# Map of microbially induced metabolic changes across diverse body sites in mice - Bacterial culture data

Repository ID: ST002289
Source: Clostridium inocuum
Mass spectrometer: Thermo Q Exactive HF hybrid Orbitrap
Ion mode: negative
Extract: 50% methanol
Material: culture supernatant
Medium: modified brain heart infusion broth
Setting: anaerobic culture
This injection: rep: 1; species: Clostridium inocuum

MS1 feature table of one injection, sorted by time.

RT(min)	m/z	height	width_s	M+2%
4.18	182.873	2.6e4	17	-
4.20	148.043	7.7e4	5	-
4.20	265.147	5.4e4	7	-
4.20	314.113	4.1e4	6	-
4.20	328.186	4.1e4	6	-
4.20	412.171	3.5e4	8	-
4.20	258.923	1.6e4	16	-
4.20	200.880	1.1e4	10	-
4.20	88.988	1.0e4	13	-
4.20	138.055	1.0e4	8	-
4.20	265.827	9.8e3	8	-
4.22	191.049	8.5e4	5	-
4.22	222.810	7.1e4	4	-
4.22	158.900	6.7e4	9	-
4.22	141.066	3.7e4	6	-
4.22	253.043	3.4e4	8	-
4.22	185.844	3.2e4	11	-
4.22	155.906	3.0e4	14	-
4.22	259.900	1.9e4	11	-
4.22	306.093	1.7e4	28	-
4.22	245.815	1.4e4	10	-
4.22	197.066	1.4e4	8	-
4.22	206.048	1.3e4	7	-
4.22	198.076	1.3e4	8	-
4.22	251.851	1.1e4	13	-
4.22	292.054	1.1e4	8	-
4.22	298.128	1.0e4	5	-
4.22	201.876	1.0e4	10	-
4.22	186.053	1.0e4	6	-
4.23	180.875	6.1e4	16	-
4.23	183.847	4.7e4	14	-
4.23	214.934	3.0e4	14	-
4.23	239.827	2.9e4	11	-
4.23	201.051	2.6e4	8	-
4.23	343.081	2.5e4	9	-
4.23	213.123	2.4e4	10	-
4.23	291.097	2.0e4	6	-
4.23	208.851	1.9e4	6	-
4.23	169.989	1.8e4	13	-
4.23	183.885	1.5e4	7	-
4.23	284.980	1.3e4	7	-
4.23	265.828	1.2e4	6	-
4.23	207.038	1.2e4	8	-
4.23	288.834	1.1e4	5	-
4.24	206.854	7.1e4	8	-
4.24	229.860	4.3e4	6	-
4.24	208.060	3.5e4	8	-
4.24	245.817	3.5e4	11	-
4.24	262.833	3.5e4	8	-
4.24	203.905	3.0e4	9	-
4.24	301.103	2.9e4	6	-
4.24	285.839	2.4e4	6	-
4.24	201.926	2.3e4	11	-
4.24	268.821	2.3e4	8	-
4.24	151.060	1.9e4	10	-
4.24	274.857	1.5e4	8	-
4.24	271.901	1.2e4	6	-
4.24	159.915	1.1e4	8	-
4.24	364.069	1.1e4	6	-
4.24	411.223	1.0e4	6	-
4.25	287.087	7.2e4	6	-
4.25	395.118	4.7e4	8	-
4.25	390.102	3.9e4	8	-
4.25	313.868	2.0e4	7	-
4.25	121.913	1.8e4	11	-
4.25	97.968	1.3e4	12	-
4.25	343.060	1.2e4	6	-
4.25	297.934	1.0e4	16	-
4.26	305.086	8.2e4	7	-
4.26	89.008	4.7e4	4	-
4.26	341.063	3.0e4	8	-
4.26	301.833	1.1e4	12	-
4.27	88.040	6.9e4	6	-
4.27	131.046	3.9e4	6	-
4.27	275.102	3.3e4	5	-
4.27	236.894	2.0e4	20	-
4.27	74.962	1.1e4	33	-
4.27	148.062	1.1e4	6	-
4.27	292.859	1.0e4	9	-
4.27	260.113	1.0e4	6	-
4.29	290.862	3.1e4	14	-
4.29	183.029	1.2e4	6	-
4.29	225.913	1.1e4	26	-
4.29	234.953	9.9e3	40	-
4.30	170.045	1.6e4	29	-
4.30	139.039	1.4e4	6	-
4.30	95.050	1.1e4	5	-
4.31	116.920	7.7e4	6	-
4.31	168.989	5.1e4	3	-
4.31	198.087	5.0e4	7	-
4.31	144.959	4.2e4	48	-
4.31	157.871	3.3e4	6	-
4.31	269.853	2.6e4	22	-
4.31	212.978	2.5e4	4	-
4.31	176.874	2.3e4	33	-
4.31	278.827	1.8e4	21	-
4.31	280.824	1.1e4	23	-
4.32	267.856	4.2e4	22	-
4.32	214.071	3.9e4	6	-
4.32	202.071	2.2e4	6	-
